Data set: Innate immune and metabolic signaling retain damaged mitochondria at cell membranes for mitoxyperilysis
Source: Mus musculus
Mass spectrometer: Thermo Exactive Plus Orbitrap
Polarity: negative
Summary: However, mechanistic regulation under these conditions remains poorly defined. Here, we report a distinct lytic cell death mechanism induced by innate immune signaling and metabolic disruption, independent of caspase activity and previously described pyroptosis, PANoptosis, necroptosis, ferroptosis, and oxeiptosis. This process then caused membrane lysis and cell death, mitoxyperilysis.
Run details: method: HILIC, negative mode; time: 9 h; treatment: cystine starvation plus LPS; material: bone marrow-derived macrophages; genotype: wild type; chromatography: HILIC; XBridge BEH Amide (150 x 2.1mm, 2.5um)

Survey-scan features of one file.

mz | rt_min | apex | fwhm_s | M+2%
134.0741 | 13.20 | 4.9e4 | 17 | -
283.0679 | 13.24 | 1.4e5 | 24 | -
208.0615 | 13.24 | 9.4e4 | 14 | -
280.1512 | 13.24 | 7.3e4 | 12 | -
331.0883 | 13.24 | 5.5e4 | 19 | -
190.0543 | 13.28 | 2.2e5 | 27 | -
144.0301 | 13.28 | 4.6e4 | 19 | -
79.9570 | 13.28 | 3.9e4 | 17 | -
133.0507 | 13.28 | 3.6e4 | 29 | -
366.1590 | 13.32 | 2.5e5 | 26 | -
267.0289 | 13.32 | 1.4e5 | 29 | -
370.0994 | 13.32 | 1.1e5 | 19 | -
116.0353 | 13.32 | 4.3e4 | 17 | -
267.6484 | 13.32 | 2.8e4 | 10 | -
263.1400 | 13.36 | 8.3e5 | 29 | -
363.0614 | 13.36 | 8.3e4 | 29 | -
299.1164 | 13.36 | 6.4e4 | 26 | -
185.1183 | 13.36 | 6.1e4 | 26 | -
233.0600 | 13.36 | 4.3e4 | 17 | -
71.2797 | 13.36 | 4.1e4 | 31 | -
241.0305 | 13.36 | 2.8e4 | 36 | -
244.1682 | 13.40 | 5.7e4 | 26 | -
83.0248 | 13.40 | 5.6e4 | 19 | -
245.1138 | 13.40 | 4.9e4 | 19 | -
498.3242 | 13.40 | 3.8e4 | 14 | -
267.0055 | 13.40 | 2.8e4 | 14 | -
334.1228 | 13.44 | 7.4e5 | 19 | -
279.1477 | 13.44 | 5.0e5 | 26 | -
244.0823 | 13.44 | 3.2e5 | 14 | -
262.0933 | 13.44 | 3.1e5 | 14 | -
281.1445 | 13.44 | 2.1e5 | 26 | -
593.3071 | 13.44 | 9.9e4 | 10 | -
192.0526 | 13.44 | 8.8e4 | 14 | -
266.9597 | 13.44 | 7.5e4 | 26 | -
88.0038 | 13.44 | 4.0e4 | 17 | -
482.7556 | 13.44 | 3.8e4 | 12 | -
595.3037 | 13.44 | 3.7e4 | 7 | -
136.8618 | 13.48 | 1.7e5 | 31 | -
314.2083 | 13.48 | 9.3e4 | 10 | -
696.6668 | 13.48 | 5.3e4 | 14 | -
